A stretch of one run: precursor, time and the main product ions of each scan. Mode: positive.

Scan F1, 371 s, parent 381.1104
x = [381.112,379.218,366.298,363.295,363.251,339.199,322.175,321.244,307.144,277.136,272.251,265.151,243.113,242.181,228.761,211.112,209.173,173.152,164.153,149.129,105.031,100.113]
height = [100,8,8,8,9,8,10,9,8,9,9,9,7,8,8,9,8,8,11,12,8,11]

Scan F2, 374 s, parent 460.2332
x = [441.338,407.325,388.281,305.151,290.175,252.131,218.151,190.124,165.120,163.078,161.074,153.050,148.113,124.110,119.093,118.088,117.884,115.077,113.056,105.035,89.061,81.113]
height = [14,13,16,13,13,13,14,13,14,37,13,17,14,13,13,100,18,16,15,13,14,14]

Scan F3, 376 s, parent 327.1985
x = [327.197,325.203,299.182,291.233,268.174,267.173,253.234,225.132,214.135,211.211,211.130,210.149,209.070,207.174,199.047,197.153,185.093,183.121,171.010,121.104,105.069,97.067]
height = [100,24,24,28,27,59,28,32,28,24,25,32,27,25,25,32,26,28,38,26,27,24]

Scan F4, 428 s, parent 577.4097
x = [577.411,575.493,575.413,575.351,501.308,415.359,399.355,398.348,397.347,379.339,366.139,365.134,343.094,338.105,337.103,262.112,261.258,261.112,164.100,163.111,127.147,103.054]
height = [23,3,38,2,3,9,5,33,100,3,3,8,3,3,8,3,3,3,2,3,3,2]

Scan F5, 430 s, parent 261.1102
x = [261.110,232.971,227.170,225.105,188.107,174.134,134.096,133.101,121.095,113.097,101.062,96.087]
height = [100,12,8,8,10,12,10,6,8,9,12,10]

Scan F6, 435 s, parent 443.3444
x = [425.341,424.299,409.347,399.362,389.312,379.330,364.926,343.168,338.105,305.210,274.189,259.030,249.167,245.191,233.079,213.171,205.159,185.131,182.115,165.059,159.119,113.118]
height = [60,67,66,81,100,66,66,84,65,61,72,66,59,68,62,65,59,74,63,59,77,72]

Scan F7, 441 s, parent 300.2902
x = [300.286,283.266,281.247,248.259,239.113,223.013,183.137,171.162,156.142,150.130,145.083,139.107,125.156,125.133,114.091,109.101,101.059,97.100,95.084,87.082,84.090,83.087]
height = [100,47,62,33,33,31,36,31,29,30,32,28,29,35,27,30,30,63,30,31,28,30]

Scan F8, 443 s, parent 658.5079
x = [658.509,656.934,656.492,656.439,655.437,637.437,606.442,483.373,445.236,428.360,425.198,365.129,291.016,273.220,211.130,178.123,177.112,155.100,147.116,133.087,115.077,89.059]
height = [100,18,20,16,21,23,15,16,25,15,15,29,15,26,15,16,35,17,15,25,17,15]

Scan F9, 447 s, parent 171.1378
x = [171.136,155.105,153.097,108.090]
height = [100,26,48,49]

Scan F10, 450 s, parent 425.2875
x = [425.288,423.184,407.345,376.033,368.201,362.326,349.170,316.304,299.273,293.115,271.241,244.171,222.868,217.195,190.102,187.080,180.990,163.009,162.974,143.087,121.099,97.063]
height = [100,13,8,9,8,8,11,8,10,10,13,8,7,13,8,9,47,8,10,8,8,7]

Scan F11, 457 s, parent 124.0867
x = [124.085,116.032,107.063,89.945,89.918,89.896]
height = [100,13,9,1,9,10]

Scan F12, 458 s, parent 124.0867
x = [124.086,99.960]
height = [100,3]

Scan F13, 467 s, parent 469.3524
x = [469.349,467.424,453.377,453.332,450.358,449.371,411.324,402.358,355.262,245.230,239.217,231.128,211.147,189.163,177.161,176.989,175.100,157.098,155.182,133.086,115.079,101.937]
height = [100,17,14,16,18,18,14,14,14,18,14,14,14,14,14,14,15,27,14,24,13,16]

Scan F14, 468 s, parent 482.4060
x = [482.405,480.423,480.365,479.362,466.379,445.366,337.106,335.202,310.287,301.212,283.167,280.848,241.195,239.233,215.143,191.108,183.213,161.096,139.037,133.090,95.090,89.063]
height = [70,60,63,55,77,64,73,54,53,61,65,57,51,52,51,50,100,59,53,50,58,64]

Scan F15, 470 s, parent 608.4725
x = [608.470,606.329,605.417,605.401,592.450,591.447,413.370,395.367,365.128,329.247,328.235,327.225,311.282,310.280,309.280,295.223,277.176,195.098,167.106,166.095,155.108,89.061]
height = [41,5,7,4,8,20,5,5,5,5,5,8,8,24,100,6,5,4,5,5,5,5]

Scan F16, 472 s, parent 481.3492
x = [481.347,479.327,466.382,465.373,445.381,443.346,337.108,331.235,283.172,195.109,189.108,183.078,173.170,169.126,164.077,151.094,125.094,123.116,121.060,108.115,83.047,81.071]
height = [100,12,20,62,12,17,13,11,14,12,13,13,13,12,15,11,21,11,11,12,12,12]

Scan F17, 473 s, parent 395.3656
x = [395.369,393.294,377.324,202.180,199.152,185.134,161.133,159.119,147.112,145.105,141.162,141.131,137.147,136.129,121.104,119.084,109.103,105.072,99.042,97.104,93.069,90.064]
height = [100,37,36,21,22,17,22,32,18,17,18,17,17,17,22,30,17,26,19,18,17,18]

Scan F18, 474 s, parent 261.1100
x = [261.110,227.128,219.091,207.137,165.094,101.058]
height = [100,18,12,9,9,7]

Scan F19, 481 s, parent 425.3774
x = [425.373,423.255,408.378,407.367,385.227,366.378,245.229,229.194,205.190,205.163,198.998,180.988,173.136,165.120,162.979,161.127,152.999,140.108,137.133,135.117,105.068,91.049]
height = [100,20,40,47,20,19,30,23,19,19,31,43,41,20,22,24,24,21,22,37,21,18]

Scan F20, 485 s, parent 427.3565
x = [427.356,425.338,425.300,412.380,411.357,407.359,400.057,311.265,247.218,205.196,200.147,195.109,177.158,170.182,167.105,163.144,160.078,149.128,145.102,137.133,109.103,85.099]
height = [100,34,34,26,25,29,26,31,41,37,26,26,28,26,28,47,29,30,26,27,47,26]

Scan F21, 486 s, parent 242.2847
x = [242.281,236.287,209.150,205.766,205.019,202.146,181.138,134.845,105.033,99.075]
height = [100,7,14,4,19,18,22,7,21,22]

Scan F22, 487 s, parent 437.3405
x = [437.341,421.353,420.384,419.373,401.328,324.280,307.266,293.115,255.175,239.156,231.137,215.140,199.145,191.175,187.181,163.108,151.145,134.085,133.087,121.102,109.070,95.085]
height = [100,10,9,8,5,3,3,3,5,8,3,4,5,4,3,3,3,3,5,3,4,4]

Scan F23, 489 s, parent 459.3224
x = [459.323,457.306,415.358,407.340,383.307,382.816,353.320,313.218,273.225,259.106,251.122,235.100,227.161,222.117,219.177,203.069,196.118,173.128,164.898,153.096,147.116,109.103]
height = [100,11,9,6,7,5,5,5,5,5,5,5,6,6,5,6,5,5,6,6,5,5]

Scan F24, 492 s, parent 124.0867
x = [124.087,95.946]
height = [100,5]

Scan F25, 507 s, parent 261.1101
x = [261.111,241.140,227.168,218.145,217.139,213.833,209.156,207.140,202.905,192.042,184.102,166.072]
height = [100,15,9,12,4,9,12,17,4,10,8,12]

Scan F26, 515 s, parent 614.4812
x = [614.482,612.927,611.917,597.460,581.460,579.426,577.483,540.337,335.237,313.273,295.228,283.263,279.232,265.251,223.094,221.138,189.109,177.119,157.121,133.090,123.116,115.075]
height = [96,35,100,52,38,41,48,41,35,42,51,33,35,41,33,37,36,34,41,39,32,51]

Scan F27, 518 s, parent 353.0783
x = [353.084,351.246,351.213,337.097,335.326,335.235,335.202,334.300,331.301,310.284,287.176,285.068,283.158,280.242,272.858,223.914,187.105,161.172,152.100,133.088,121.099,107.896]
height = [16,18,100,21,19,14,18,14,20,18,14,14,14,14,21,14,20,15,18,18,16,14]

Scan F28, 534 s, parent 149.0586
x = [149.058,133.958,113.060,106.035,105.032]
height = [100,18,17,32,48]

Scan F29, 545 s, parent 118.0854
x = [118.087,103.650]
height = [100,16]

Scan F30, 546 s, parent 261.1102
x = [261.109,251.024,244.152,207.967,207.136,204.052,197.920,184.131,139.081,137.098,117.069]
height = [100,2,6,2,5,6,10,8,10,11,4]

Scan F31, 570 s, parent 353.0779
x = [353.080,351.279,351.213,351.167,311.170,271.162,268.130,226.950,225.113,216.922,212.104,193.165,188.974,186.222,158.963,133.092,126.067,124.086,122.103,111.124,107.047,80.946]
height = [61,15,100,33,15,19,15,15,13,24,13,19,15,13,13,13,14,14,14,17,14,14]

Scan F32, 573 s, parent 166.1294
x = [166.130,151.042,149.123,148.113,126.102,125.095,124.111,124.057,116.894,109.111,108.084,107.080,105.120,97.121,96.961]
height = [100,7,5,8,6,8,35,2,6,5,4,5,6,4,5]

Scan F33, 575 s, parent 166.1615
x = [166.161,149.166,148.141,133.139,126.111,125.130,124.135,123.141,120.128,107.102,84.077]
height = [100,6,8,8,5,7,87,4,10,7,6]

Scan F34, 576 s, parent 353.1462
x = [353.148,351.347,351.282,351.210,351.198,351.186,335.364,334.368,311.230,279.215,272.201,266.177,232.107,217.116,216.971,209.190,203.170,181.080,174.099,162.080,99.063,90.993]
height = [36,21,100,20,18,21,17,23,15,16,20,19,19,15,19,19,24,15,19,20,20,19]

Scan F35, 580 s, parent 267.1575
x = [267.158,249.146,247.291,233.072,229.104,221.153,209.113,207.054,196.116,195.112,171.115,167.116,165.072,154.122,152.120,141.093,132.989]
height = [100,9,7,8,10,8,4,7,13,12,9,7,11,10,10,11,16]

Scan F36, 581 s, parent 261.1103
x = [261.111,259.100,244.168,228.166,227.162,225.144,215.776,207.134,203.083,201.116,196.091,184.118,178.136,178.062,177.802,158.061,139.035,126.029,109.076,97.061,90.975,80.038]
height = [100,2,6,3,6,6,8,6,6,11,3,7,7,5,3,6,7,8,7,7,5,4]

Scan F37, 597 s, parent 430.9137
x = [429.322,429.307,429.293,429.076,428.309,365.134,362.931,311.332,294.939,263.154,233.026,228.964,227.969,227.117,226.953,226.766,220.893,184.889,158.962,156.985,133.092,90.975]
height = [6,6,6,5,6,11,6,5,19,6,6,5,5,5,100,5,6,5,26,5,6,26]

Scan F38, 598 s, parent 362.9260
x = [361.186,349.166,333.685,303.130,301.119,270.149,263.134,252.974,230.152,227.044,226.952,224.923,209.141,201.175,197.163,164.075,163.076,158.964,151.099,106.041,90.977,80.950]
height = [11,12,12,15,14,14,11,18,11,16,100,10,11,12,13,31,11,41,12,12,37,14]

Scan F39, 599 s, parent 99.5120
x = [98.011,97.028,97.009,96.009,90.954,89.020,89.004,88.026,88.002,87.003,83.937,82.994]
height = [36,34,100,60,14,18,15,39,26,63,13,17]

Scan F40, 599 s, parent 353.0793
x = [353.079,351.206,351.111,311.858,306.969,299.159,295.198,295.171,288.927,284.833,282.870,276.841,250.942,250.898,241.010,230.143,223.090,216.919,190.096,164.928,158.926,86.107]
height = [100,25,27,15,16,14,16,18,16,15,14,16,17,19,19,16,15,15,19,20,16,16]

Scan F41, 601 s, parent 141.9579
x = [139.997,130.966,128.949,125.986,125.097,120.021,118.965,115.962,113.961,110.954,110.022,85.946,82.023]
height = [68,85,18,79,33,68,79,83,76,78,100,28,85]

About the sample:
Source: Homo sapiens
MS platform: maXis
Preparation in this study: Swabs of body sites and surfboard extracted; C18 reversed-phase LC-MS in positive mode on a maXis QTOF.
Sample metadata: material: skin swab: Naval; method: C18 reversed phase, positive mode, maXis
Title: Surferbiome Ireland
MassIVE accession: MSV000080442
